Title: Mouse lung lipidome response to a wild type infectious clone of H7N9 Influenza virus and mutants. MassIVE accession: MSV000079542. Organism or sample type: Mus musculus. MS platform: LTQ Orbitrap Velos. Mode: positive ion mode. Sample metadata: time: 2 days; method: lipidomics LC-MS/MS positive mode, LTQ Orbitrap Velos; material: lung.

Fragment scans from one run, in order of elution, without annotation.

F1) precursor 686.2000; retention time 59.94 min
peak_mz | height (%)
149.0450 | 42
221.0844 | 56
225.0434 | 36
239.0949 | 24
285.0099 | 19
299.0622 | 20
341.0183 | 64
342.0189 | 32
343.0161 | 69
355.0703 | 71
356.0711 | 39
357.0679 | 79
359.0290 | 93
360.0294 | 52
361.0264 | 100
429.0890 | 44
430.0896 | 32
431.0874 | 94

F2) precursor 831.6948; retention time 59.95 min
peak_mz | height (%)
183.9714 | 100
355.0508 | 2
385.3253 | 6
386.3527 | 7
446.3329 | 31
447.3155 | 28
448.1691 | 1
503.1208 | 1
646.5834 | 1
690.7200 | 4
771.7354 | 2
772.6169 | 6
773.5186 | 5
787.5457 | 2
788.6591 | 1
812.6670 | 3
813.6844 | 19
814.7178 | 2

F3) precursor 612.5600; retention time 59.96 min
peak_mz | height (%)
100.1123 | 7
149.0455 | 12
221.0845 | 22
223.0809 | 8
239.0942 | 13
281.0506 | 10
283.2629 | 9
285.0099 | 15
299.0611 | 10
301.0595 | 8
313.2737 | 10
339.2917 | 15
355.0705 | 65
356.0716 | 35
357.0682 | 100
402.9826 | 9
417.0377 | 11
577.5184 | 10

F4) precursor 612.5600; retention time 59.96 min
peak_mz | height (%)
267.1793 | 1
283.2105 | 3
284.3019 | 1
313.2733 | 64
314.1368 | 2
339.2960 | 53
340.1298 | 2
355.1243 | 10
356.1275 | 7
357.0958 | 17
373.1246 | 2
549.5983 | 3
567.5244 | 2
577.5954 | 72
578.2633 | 2
579.1817 | 2
595.5209 | 100
596.2542 | 3

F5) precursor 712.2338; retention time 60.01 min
peak_mz | height (%)
266.2683 | 100
266.9165 | 12
294.2899 | 83
340.9198 | 8
355.1733 | 10
429.1030 | 62
439.4317 | 16
445.2885 | 9
503.2214 | 10
587.6671 | 9
591.7416 | 8
593.2213 | 11
613.7215 | 9
649.3840 | 8
650.9834 | 7
666.7500 | 17
694.6771 | 15
695.3210 | 16

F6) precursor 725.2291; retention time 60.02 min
peak_mz | height (%)
95.0857 | 9
108.9507 | 6
119.1143 | 7
120.9661 | 13
146.9819 | 100
164.0079 | 9
184.0718 | 9
264.0714 | 9
266.2861 | 9
267.2700 | 8
360.1768 | 6
362.2747 | 10
542.4922 | 15
579.5350 | 32
600.5646 | 10
601.5123 | 20
666.4778 | 10

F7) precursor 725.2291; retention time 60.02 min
peak_mz | height (%)
361.3274 | 18
362.3420 | 16
364.3568 | 53
365.2362 | 38
386.3283 | 4
577.9106 | 4
578.5879 | 3
579.6323 | 6
600.6378 | 18
601.5371 | 100
624.4569 | 10
627.6456 | 23
666.6234 | 17
680.5868 | 12
681.5167 | 27
682.5984 | 18
706.6289 | 6
707.6527 | 18

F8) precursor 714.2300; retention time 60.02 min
peak_mz | height (%)
266.2618 | 74
267.3022 | 81
283.2635 | 97
294.2271 | 58
295.2768 | 25
309.2993 | 100
311.2175 | 15
373.2934 | 14
421.4336 | 12
429.0574 | 14
431.0143 | 65
528.5328 | 13
552.2574 | 11
595.2552 | 41
651.6331 | 12
654.5907 | 21
695.7313 | 55
696.6837 | 31

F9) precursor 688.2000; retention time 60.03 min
peak_mz | height (%)
149.0450 | 46
221.0842 | 33
223.0803 | 30
225.0435 | 33
341.0184 | 23
342.0190 | 23
343.0161 | 65
344.0171 | 26
345.0143 | 23
357.0680 | 59
358.0685 | 25
359.0335 | 35
360.0300 | 36
361.0265 | 100
362.0265 | 43
363.0247 | 39
431.0877 | 31
433.0860 | 25

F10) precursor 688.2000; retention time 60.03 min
peak_mz | height (%)
341.0998 | 6
342.0963 | 8
343.0641 | 15
344.0667 | 5
345.0191 | 8
355.1107 | 5
356.1010 | 8
357.1075 | 21
358.1086 | 10
359.0992 | 9
429.1409 | 16
430.1427 | 28
431.1282 | 100
432.1379 | 58
433.1156 | 87
433.8380 | 5
670.8198 | 6
671.6751 | 9

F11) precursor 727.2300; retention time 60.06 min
peak_mz | height (%)
364.3521 | 32
365.3042 | 26
390.3413 | 12
414.3482 | 41
433.3698 | 12
453.2927 | 10
585.5862 | 10
586.7719 | 13
602.6481 | 30
603.7267 | 32
607.7115 | 11
629.5787 | 34
667.4856 | 21
668.7540 | 10
683.6282 | 78
684.5249 | 100
708.7622 | 15
709.6450 | 28

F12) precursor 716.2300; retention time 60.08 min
peak_mz | height (%)
184.0950 | 34
309.3763 | 12
310.3407 | 8
339.3168 | 23
340.1848 | 5
364.3496 | 32
378.3028 | 100
392.3620 | 7
404.3639 | 8
575.5469 | 78
609.3053 | 17
653.6233 | 24
655.8063 | 5
657.6720 | 5
681.0143 | 4
697.7654 | 17
698.7021 | 60
699.7491 | 7

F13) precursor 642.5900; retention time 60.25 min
peak_mz | height (%)
283.2904 | 9
284.2879 | 16
285.2388 | 11
291.3325 | 11
309.2446 | 27
310.2908 | 12
313.2950 | 22
314.3149 | 9
371.3021 | 16
561.5599 | 11
578.6072 | 36
579.4930 | 42
597.5367 | 13
606.7579 | 12
607.4958 | 14
623.6597 | 36
624.5698 | 100
625.5418 | 20

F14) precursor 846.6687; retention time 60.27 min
peak_mz | height (%)
183.9807 | 18
562.3240 | 4
564.1672 | 10
661.6382 | 62
705.6132 | 100
706.3713 | 5
723.6959 | 9
783.7817 | 13
786.6550 | 10
787.6146 | 24
788.7191 | 7
801.8079 | 9
803.5721 | 95
804.5168 | 4
811.6694 | 5
828.6337 | 30
829.5690 | 5
846.6643 | 19

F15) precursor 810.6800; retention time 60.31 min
peak_mz | height (%)
95.0854 | 1
109.1013 | 1
124.9998 | 2
146.9818 | 64
184.0732 | 100
264.2689 | 4
467.2528 | 2
605.5500 | 28
627.5314 | 45
751.5222 | 12

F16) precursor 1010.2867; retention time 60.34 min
peak_mz | height (%)
267.0021 | 13
281.1227 | 29
340.9797 | 34
355.1337 | 47
371.1202 | 42
402.3607 | 18
403.3065 | 12
429.1564 | 27
431.2573 | 13
432.2701 | 13
433.3199 | 12
434.2246 | 12
445.0771 | 43
503.2147 | 16
727.5787 | 39
728.6306 | 100
991.9839 | 31
992.9839 | 13

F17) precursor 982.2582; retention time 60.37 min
peak_mz | height (%)
248.9901 | 11
250.9261 | 11
266.9919 | 20
280.9578 | 49
297.0430 | 21
298.7903 | 6
324.9969 | 11
340.9936 | 52
355.0190 | 100
371.0370 | 88
415.0251 | 9
429.0536 | 50
431.2768 | 8
433.2779 | 30
445.1552 | 100
503.0466 | 14
519.1951 | 24
964.0839 | 7

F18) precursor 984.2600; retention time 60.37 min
peak_mz | height (%)
265.0774 | 30
266.9742 | 37
268.9475 | 32
281.1011 | 50
340.9983 | 50
355.0513 | 84
356.0555 | 26
357.0936 | 60
371.0338 | 100
372.1025 | 39
373.2320 | 58
429.0066 | 66
430.0837 | 32
431.2170 | 51
445.2036 | 47
446.4273 | 65
447.2005 | 55
521.2717 | 26

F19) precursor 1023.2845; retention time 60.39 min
peak_mz | height (%)
369.1512 | 38
424.3516 | 33
518.3163 | 53
652.3630 | 41
697.3962 | 38
721.8944 | 35
785.9080 | 38
788.1368 | 34
835.6476 | 64
854.0117 | 34
887.6846 | 56
890.9590 | 35
910.8075 | 50
942.1405 | 39
962.8746 | 84
993.3087 | 39
1004.8042 | 90
1005.6909 | 100

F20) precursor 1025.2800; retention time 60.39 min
peak_mz | height (%)
372.3936 | 24
387.2346 | 49
431.2233 | 28
449.3757 | 50
569.5356 | 30
732.0339 | 53
743.6501 | 27
770.6193 | 44
781.8191 | 36
805.5608 | 33
892.7133 | 30
897.1036 | 38
965.9962 | 51
979.8284 | 24
982.1041 | 31
1006.9855 | 100
1008.2410 | 41
1009.0587 | 42

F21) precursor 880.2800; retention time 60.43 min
peak_mz | height (%)
163.0606 | 6
181.0706 | 1
223.0636 | 3
225.0436 | 1
237.0794 | 100
238.0797 | 27
239.0762 | 24
311.0985 | 6
312.0995 | 3
313.0952 | 3
355.0708 | 1

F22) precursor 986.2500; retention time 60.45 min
peak_mz | height (%)
280.9875 | 82
283.1229 | 42
340.9860 | 39
342.0153 | 42
342.9685 | 50
355.0606 | 61
356.0978 | 100
357.0925 | 73
358.0096 | 43
371.1368 | 80
373.1126 | 56
374.0533 | 43
429.0648 | 52
431.1481 | 65
446.1744 | 63
447.1007 | 97
449.1079 | 51
521.2399 | 40

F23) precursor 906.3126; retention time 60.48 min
peak_mz | height (%)
237.1359 | 9
341.0244 | 16
355.1239 | 28
429.2175 | 33
504.3822 | 19
505.4273 | 10
561.5722 | 11
601.6272 | 9
821.7125 | 11
824.6360 | 18
827.7616 | 10
829.2814 | 100
832.0157 | 9
845.6683 | 15
847.8975 | 12
887.8048 | 18
888.7343 | 38
889.6145 | 11

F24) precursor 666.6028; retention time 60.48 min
peak_mz | height (%)
120.8794 | 21
123.9968 | 25
184.0738 | 36
191.9501 | 24
286.2723 | 24
287.2485 | 20
311.2964 | 100
312.3000 | 26
327.2284 | 46
341.3036 | 63
367.9233 | 22
496.8546 | 21
499.7669 | 25

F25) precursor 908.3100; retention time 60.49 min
peak_mz | height (%)
305.9275 | 14
355.1099 | 32
371.1028 | 27
429.0545 | 27
430.2374 | 23
431.1291 | 20
445.0638 | 24
625.4474 | 16
787.6124 | 13
813.5614 | 16
826.5975 | 15
830.1969 | 14
831.3251 | 100
844.8792 | 20
847.6487 | 29
848.8567 | 13
889.5060 | 28
890.7041 | 62

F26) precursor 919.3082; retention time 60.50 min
peak_mz | height (%)
299.1089 | 22
438.3765 | 40
560.3464 | 44
576.5476 | 78
579.0525 | 19
635.0593 | 21
757.7816 | 21
775.5543 | 25
791.7467 | 22
800.8185 | 23
816.2404 | 33
820.7288 | 24
834.9537 | 100
837.7090 | 20
842.4320 | 36
855.8940 | 47
859.5226 | 70
901.7703 | 77

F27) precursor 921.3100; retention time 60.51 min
peak_mz | height (%)
400.2590 | 25
577.6148 | 18
622.4420 | 28
679.7869 | 42
719.4489 | 20
736.8405 | 19
749.5878 | 25
785.7130 | 38
796.0115 | 20
810.7180 | 84
826.6237 | 19
836.7727 | 91
843.8033 | 28
844.5049 | 20
861.6697 | 43
885.7283 | 31
902.9031 | 94
903.7343 | 100

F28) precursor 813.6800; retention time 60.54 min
peak_mz | height (%)
184.0061 | 100
185.0603 | 7
186.0853 | 1
627.6304 | 4
628.6018 | 35
629.6243 | 3
630.6057 | 1
752.5604 | 2
753.5779 | 13
754.6670 | 8
794.7839 | 2
795.7189 | 12

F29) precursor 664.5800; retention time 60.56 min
peak_mz | height (%)
287.2139 | 4
288.2010 | 7
289.2194 | 4
309.2867 | 4
311.3134 | 5
341.3210 | 24
342.3135 | 43
343.3173 | 27
361.3109 | 3
362.2911 | 6
363.2950 | 4
552.3975 | 10
607.4744 | 10
608.4562 | 70
629.5899 | 20
646.6967 | 11
647.6088 | 100
648.3440 | 4

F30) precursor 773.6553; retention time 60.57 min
peak_mz | height (%)
184.0195 | 100
184.8456 | 4
631.7468 | 2
632.6600 | 22
713.8308 | 1
730.6016 | 1
755.6965 | 15

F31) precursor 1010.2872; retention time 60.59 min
peak_mz | height (%)
252.0275 | 29
265.0778 | 38
281.0684 | 31
341.0664 | 48
355.1139 | 60
389.3364 | 100
401.1955 | 32
429.3587 | 39
431.1544 | 42
445.1659 | 57
446.0964 | 33
595.8473 | 27
732.7489 | 55
818.5306 | 31
882.4137 | 31
952.5511 | 85
993.8776 | 45
994.9282 | 30

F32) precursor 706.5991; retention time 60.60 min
peak_mz | height (%)
184.0067 | 90
184.8189 | 3
266.2918 | 2
313.3143 | 2
314.3614 | 2
341.3670 | 8
365.3021 | 2
366.2856 | 2
377.3460 | 1
392.3439 | 5
393.3740 | 11
394.3701 | 7
565.5667 | 100
566.8086 | 2
643.6334 | 10
644.3755 | 2
661.6333 | 8
688.6202 | 17

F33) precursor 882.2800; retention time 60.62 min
peak_mz | height (%)
163.0608 | 4
184.0745 | 1
222.9557 | 2
223.0634 | 4
237.0794 | 100
238.0798 | 44
239.0759 | 55
240.0777 | 11
241.0723 | 5
282.0495 | 1
305.9803 | 3
311.0978 | 5
312.0983 | 3
313.0966 | 4
696.2730 | 1
822.5471 | 1
861.2560 | 2
878.9363 | 1

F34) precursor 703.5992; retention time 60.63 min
peak_mz | height (%)
109.1012 | 1
125.0001 | 3
184.0733 | 100
313.2737 | 3
314.2781 | 2
339.2896 | 14
340.2932 | 16
364.2605 | 3
365.2629 | 2

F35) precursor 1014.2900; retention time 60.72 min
peak_mz | height (%)
281.0941 | 21
299.1484 | 28
357.0624 | 29
373.0627 | 73
402.3416 | 26
447.3601 | 29
449.5161 | 20
577.0626 | 23
698.5378 | 25
810.6870 | 79
892.2042 | 22
925.5939 | 22
935.9249 | 21
955.2358 | 35
970.6747 | 25
982.0040 | 25
996.0049 | 100
996.9851 | 40

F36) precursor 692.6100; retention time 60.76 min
peak_mz | height (%)
183.9353 | 58
327.2132 | 18
353.3334 | 54
363.2834 | 15
383.2472 | 16
387.4153 | 13
409.2449 | 67
546.5085 | 17
549.5133 | 30
551.4874 | 100
629.5102 | 38
647.4368 | 84
656.5000 | 11
657.6422 | 23
673.6211 | 14
674.5886 | 86
675.5813 | 63
692.6110 | 88

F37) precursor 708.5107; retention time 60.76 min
peak_mz | height (%)
184.0733 | 22
185.0770 | 5
186.0780 | 2
439.2026 | 4
495.2660 | 64
551.3282 | 100
607.3914 | 65
663.4534 | 16

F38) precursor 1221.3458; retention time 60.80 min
peak_mz | height (%)
359.7010 | 18
446.1154 | 19
731.7676 | 19
799.7646 | 31
810.7596 | 51
812.8798 | 44
852.2874 | 21
913.1978 | 41
970.1364 | 25
1004.8739 | 18
1016.0083 | 24
1081.3307 | 23
1088.0338 | 32
1185.7744 | 48
1186.3809 | 100
1187.1543 | 21
1191.0092 | 17
1203.0690 | 40

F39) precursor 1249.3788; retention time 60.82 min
peak_mz | height (%)
281.0092 | 69
283.1014 | 19
341.0656 | 31
342.1511 | 30
355.0681 | 75
356.1432 | 30
357.1530 | 28
371.2112 | 24
429.0945 | 94
430.1327 | 45
431.1755 | 100
447.2872 | 17
503.1124 | 53
504.1806 | 23
505.1443 | 24
579.0653 | 18
1186.3126 | 36
1187.3662 | 89

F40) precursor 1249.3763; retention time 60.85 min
peak_mz | height (%)
281.0318 | 45
295.1449 | 16
327.0600 | 18
341.1152 | 18
355.0919 | 62
356.2064 | 37
371.8380 | 22
415.0154 | 23
429.0559 | 46
430.2444 | 49
445.2930 | 34
503.1593 | 65
504.2484 | 35
548.7039 | 15
578.3679 | 15
1079.7504 | 23
1184.1898 | 17
1186.1272 | 100

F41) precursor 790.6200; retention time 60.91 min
peak_mz | height (%)
183.9598 | 100
184.9747 | 27
186.0038 | 11
493.4666 | 1
605.5732 | 15
649.6167 | 6
731.6853 | 1
747.5786 | 6
773.6764 | 1

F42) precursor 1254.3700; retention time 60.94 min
peak_mz | height (%)
282.9029 | 14
286.0231 | 11
329.1663 | 10
341.9878 | 18
343.0259 | 10
345.9543 | 58
357.9500 | 12
359.0142 | 16
371.2233 | 20
429.1735 | 46
431.0945 | 33
505.1878 | 16
507.2226 | 17
630.4081 | 15
802.1245 | 10
1191.3510 | 100
1196.7120 | 15
1210.3812 | 38

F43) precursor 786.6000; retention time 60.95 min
peak_mz | height (%)
184.0421 | 100
184.9188 | 7
601.6466 | 5
602.6545 | 4
603.6238 | 3
645.6674 | 9
663.6254 | 1
688.7107 | 2
725.6707 | 3
726.6176 | 38
727.6007 | 22
767.7725 | 4
768.7264 | 8

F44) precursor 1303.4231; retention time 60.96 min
peak_mz | height (%)
301.0462 | 5
759.3813 | 32
815.9071 | 14
995.3146 | 27
996.9147 | 66
997.7733 | 100
1013.6652 | 7
1020.3750 | 20
1056.9087 | 21
1102.9103 | 12
1170.0546 | 19
1186.2338 | 12
1244.2275 | 8
1274.3431 | 11
1286.2994 | 30
1287.5840 | 15

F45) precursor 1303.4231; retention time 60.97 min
peak_mz | height (%)
453.8677 | 8
492.0426 | 9
509.3647 | 8
729.2939 | 15
836.9640 | 9
871.8765 | 6
933.5713 | 4
994.7574 | 5
996.9445 | 100
1106.0063 | 3
1113.8884 | 12
1201.5601 | 3
1214.2543 | 6
1244.9241 | 8
1252.8678 | 11
1268.0984 | 7
1273.4208 | 21
1285.1654 | 8

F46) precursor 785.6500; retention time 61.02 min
peak_mz | height (%)
184.0175 | 80
185.0354 | 2
391.3176 | 1
580.6779 | 2
600.5208 | 3
601.4869 | 3
602.5736 | 13
642.6469 | 3
643.6788 | 5
644.6383 | 14
661.6133 | 1
687.5455 | 2
725.5996 | 25
726.5653 | 100
727.4728 | 2
767.6530 | 18
768.4589 | 1

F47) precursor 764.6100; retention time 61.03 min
peak_mz | height (%)
184.0149 | 100
185.0047 | 26
185.9934 | 10
322.3885 | 1
465.3832 | 2
525.5152 | 1
603.6296 | 1
623.5687 | 4
639.6470 | 4
640.6534 | 4
665.6281 | 1
721.5284 | 2
746.5688 | 1

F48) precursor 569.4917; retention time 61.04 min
peak_mz | height (%)
173.1628 | 7
177.2119 | 5
187.1572 | 5
191.1626 | 9
197.1030 | 6
211.1692 | 7
215.1077 | 42
243.2756 | 7
267.1809 | 92
285.1834 | 68
303.2429 | 13
381.3312 | 7
506.4689 | 7
512.3510 | 5
513.4369 | 15
524.4694 | 8
551.5804 | 100
552.4304 | 13

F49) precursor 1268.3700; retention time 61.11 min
peak_mz | height (%)
313.9569 | 29
658.7051 | 47
719.7211 | 36
819.6158 | 33
848.2355 | 36
891.9607 | 46
907.9484 | 36
990.5409 | 47
1045.5393 | 55
1120.2144 | 36
1128.9724 | 30
1178.5674 | 38
1208.9708 | 38
1210.1576 | 39
1224.1389 | 29
1236.1094 | 70
1250.1692 | 74
1252.2898 | 100

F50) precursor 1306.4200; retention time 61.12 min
peak_mz | height (%)
533.2300 | 18
668.1029 | 24
702.6058 | 49
730.3311 | 16
741.6633 | 27
777.0156 | 23
945.2743 | 15
995.9836 | 34
997.7427 | 35
998.7227 | 100
1102.9392 | 27
1140.0204 | 23
1147.0153 | 29
1158.0345 | 33
1201.0459 | 19
1250.7468 | 24
1288.2899 | 87
1289.4681 | 66

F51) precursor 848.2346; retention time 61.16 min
peak_mz | height (%)
184.0220 | 4
207.0314 | 8
237.0867 | 100
266.9977 | 3
311.0892 | 13
341.0307 | 5
355.0787 | 14
371.1128 | 13
385.1072 | 6
429.1082 | 11
445.1189 | 13
459.1759 | 7
533.1747 | 5
707.6639 | 15
788.6971 | 22
789.6733 | 11
804.7596 | 4
829.8337 | 2

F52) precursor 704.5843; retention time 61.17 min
peak_mz | height (%)
184.0805 | 2
364.3576 | 1
365.3241 | 1
392.3331 | 5
393.3152 | 6
405.3381 | 2
406.3558 | 2
407.3719 | 21
408.3765 | 26
409.3255 | 4
410.3646 | 3
564.6050 | 2
599.6378 | 6
600.5732 | 38
670.5827 | 6
687.6151 | 6
688.6337 | 100
689.7339 | 2

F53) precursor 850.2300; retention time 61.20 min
peak_mz | height (%)
163.0612 | 2
184.0733 | 11
223.0636 | 3
237.0794 | 100
238.0800 | 25
239.0759 | 23
311.0978 | 4
312.1007 | 2
313.0945 | 2
355.0695 | 2
356.0697 | 2
357.0672 | 2

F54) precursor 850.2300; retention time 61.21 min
peak_mz | height (%)
207.0960 | 8
237.0183 | 100
238.0401 | 31
239.0157 | 31
311.0460 | 11
313.1343 | 6
355.0973 | 9
356.0541 | 7
371.0961 | 11
373.0872 | 8
385.1751 | 6
429.1639 | 7
445.1006 | 7
446.1172 | 6
447.1042 | 9
708.6759 | 13
709.6837 | 25
790.7068 | 9

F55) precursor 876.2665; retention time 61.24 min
peak_mz | height (%)
184.0425 | 10
690.7207 | 7
691.6593 | 5
733.6133 | 10
734.7532 | 100
735.6926 | 44
756.7186 | 5
789.5774 | 5
799.1769 | 6
812.9006 | 5
815.6753 | 9
816.6624 | 25
817.6604 | 17
818.7328 | 4
830.7639 | 4
832.6989 | 6
857.7347 | 17
858.6505 | 16

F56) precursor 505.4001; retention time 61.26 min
peak_mz | height (%)
181.1872 | 4
223.1351 | 6
281.0841 | 31
282.1186 | 21
283.0687 | 35
343.1121 | 6
405.3734 | 7
414.8176 | 5
417.1776 | 16
445.4133 | 14
447.2842 | 30
459.5150 | 5
460.3443 | 45
463.4340 | 7
469.5285 | 7
487.4489 | 100
488.3988 | 25
489.2045 | 8

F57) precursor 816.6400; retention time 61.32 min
peak_mz | height (%)
183.9916 | 100
184.9723 | 19
186.0017 | 5
525.4178 | 1
675.5841 | 5
693.6849 | 1
756.5953 | 2
757.5946 | 7
772.5391 | 1
773.5697 | 15
797.7584 | 6
798.6987 | 5

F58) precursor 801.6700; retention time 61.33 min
peak_mz | height (%)
183.9928 | 100
184.9772 | 20
186.0086 | 6
659.6659 | 8
660.6459 | 91
661.6504 | 2
677.6598 | 4
741.6118 | 3
742.5455 | 5
757.5780 | 5
758.5625 | 8
759.6156 | 4
782.7533 | 6
783.7345 | 23

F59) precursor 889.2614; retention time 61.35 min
peak_mz | height (%)
184.0239 | 7
504.3530 | 4
506.3977 | 4
633.5013 | 5
703.7201 | 10
704.6615 | 8
705.6813 | 8
706.7019 | 4
801.5825 | 9
802.6622 | 6
807.6863 | 9
825.8610 | 7
828.6500 | 14
829.6370 | 100
830.5944 | 45
843.8878 | 11
870.7607 | 19
871.8009 | 21

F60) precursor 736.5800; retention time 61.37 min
peak_mz | height (%)
183.9852 | 100
184.9429 | 32
185.9616 | 13
479.2514 | 1
480.4014 | 1
497.4787 | 1
551.5298 | 4
612.6053 | 27
638.6094 | 3
673.6049 | 2
678.5444 | 1
691.6548 | 3
701.6619 | 3
718.6201 | 2
719.5864 | 1

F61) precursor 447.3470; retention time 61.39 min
peak_mz | height (%)
85.1078 | 17
99.0748 | 18
141.1054 | 74
148.9850 | 6
289.0919 | 100
307.1663 | 32
308.0206 | 1
431.1252 | 4

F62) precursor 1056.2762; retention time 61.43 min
peak_mz | height (%)
266.9914 | 41
281.0147 | 34
325.0057 | 14
341.0258 | 36
342.0304 | 16
355.1426 | 100
356.1158 | 60
371.0815 | 92
372.0708 | 62
429.1551 | 73
430.1245 | 27
445.1934 | 63
446.1324 | 45
503.0557 | 22
519.1253 | 26
835.7854 | 14
1039.1122 | 41
1039.9966 | 24

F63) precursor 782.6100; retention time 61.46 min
peak_mz | height (%)
95.0858 | 5
146.9819 | 11
184.0734 | 100
337.2740 | 7
361.2735 | 3
362.2779 | 5
363.2815 | 3
364.2613 | 4
389.3058 | 5
390.3092 | 9
391.3208 | 36
392.2930 | 7
393.3361 | 16
419.3522 | 20
577.5175 | 5
599.4996 | 12
641.5872 | 28
723.4777 | 4

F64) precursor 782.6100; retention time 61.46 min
peak_mz | height (%)
184.0301 | 5
364.3007 | 9
390.3418 | 10
391.3659 | 8
392.3198 | 22
393.3347 | 8
394.3839 | 3
419.4111 | 5
420.3870 | 5
421.3648 | 7
422.3588 | 4
446.3633 | 4
599.5571 | 2
641.6381 | 100
642.2833 | 5
722.6251 | 4
723.5657 | 19
764.6727 | 10

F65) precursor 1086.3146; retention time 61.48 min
peak_mz | height (%)
267.0489 | 12
281.0083 | 31
341.0878 | 17
355.0588 | 89
355.9185 | 6
371.1679 | 10
429.1509 | 51
445.1294 | 20
503.1971 | 42
577.1121 | 18
1026.1840 | 7
1035.7542 | 5
1037.1493 | 100
1040.7269 | 6
1050.2090 | 6
1051.3624 | 27
1068.0991 | 23
1069.0165 | 11

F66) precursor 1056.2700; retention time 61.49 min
peak_mz | height (%)
250.8517 | 14
266.9224 | 42
281.0046 | 53
325.0109 | 18
341.0179 | 73
354.9941 | 100
357.1704 | 9
371.0206 | 89
428.4246 | 9
429.1790 | 68
445.1550 | 99
503.0893 | 28
519.2360 | 25
774.6218 | 10
996.9056 | 10
997.9183 | 18
1038.0549 | 59
1038.9130 | 19

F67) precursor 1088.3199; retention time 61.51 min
peak_mz | height (%)
280.9987 | 19
282.1560 | 8
341.0460 | 15
355.0627 | 45
356.1071 | 10
357.0286 | 16
429.1297 | 30
430.1729 | 17
431.1063 | 16
503.1371 | 20
504.1815 | 13
505.1497 | 18
579.1841 | 9
1023.2144 | 10
1038.6202 | 39
1039.3770 | 100
1053.3230 | 47
1069.9988 | 8

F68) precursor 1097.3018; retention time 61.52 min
peak_mz | height (%)
433.5089 | 17
445.3585 | 22
486.3913 | 20
562.7861 | 35
753.9346 | 17
809.8058 | 28
810.7747 | 17
835.8514 | 57
836.7762 | 39
936.8910 | 21
967.7600 | 20
1011.8564 | 17
1037.8750 | 24
1039.5286 | 41
1064.0359 | 20
1068.9076 | 30
1079.9609 | 83
1080.9885 | 100

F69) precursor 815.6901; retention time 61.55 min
peak_mz | height (%)
184.0466 | 100
185.0111 | 20
186.0621 | 5
796.7660 | 6
797.7516 | 17

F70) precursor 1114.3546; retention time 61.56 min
peak_mz | height (%)
266.9855 | 16
280.9959 | 26
282.0482 | 8
341.0027 | 20
342.0569 | 10
355.0610 | 100
356.1327 | 37
371.0979 | 14
429.0746 | 40
430.0796 | 29
445.2326 | 7
446.2164 | 10
503.1899 | 23
504.1339 | 35
800.3063 | 10
1037.6752 | 20
1038.4124 | 33
1052.3062 | 28

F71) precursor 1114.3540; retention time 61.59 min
peak_mz | height (%)
250.9525 | 5
266.9960 | 7
281.0891 | 27
324.9091 | 4
341.0634 | 19
355.0263 | 100
355.8917 | 3
371.1641 | 25
429.0226 | 65
445.1124 | 10
503.0273 | 53
519.2069 | 6
577.0476 | 16
681.3890 | 9
799.2521 | 4
1036.2169 | 7
1037.2146 | 43
1051.3395 | 24

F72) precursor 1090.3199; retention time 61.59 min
peak_mz | height (%)
283.0770 | 7
355.0626 | 21
356.1205 | 20
357.1409 | 17
359.0612 | 5
373.0852 | 9
429.0520 | 15
431.2029 | 15
432.2715 | 6
446.1221 | 6
504.1404 | 6
506.0701 | 8
578.1437 | 7
579.1458 | 12
1025.2832 | 8
1039.2736 | 8
1041.0513 | 100
1055.2039 | 35

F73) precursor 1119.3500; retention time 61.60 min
peak_mz | height (%)
269.1233 | 22
281.1026 | 21
344.0833 | 23
356.1153 | 39
357.2049 | 38
430.2101 | 22
431.1773 | 31
505.1838 | 30
507.2159 | 30
614.7443 | 42
615.7122 | 23
632.7524 | 100
633.7568 | 45
956.8955 | 35
957.7865 | 23
1041.5909 | 27
1042.5101 | 29
1056.3066 | 53

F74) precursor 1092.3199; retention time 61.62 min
peak_mz | height (%)
134.9698 | 84
179.1173 | 82
255.0394 | 71
275.0874 | 92
281.2115 | 73
320.3474 | 68
351.1347 | 79
353.3130 | 79
374.8785 | 71
437.4500 | 86
651.4766 | 100
702.5357 | 91
967.3203 | 76
999.6666 | 79
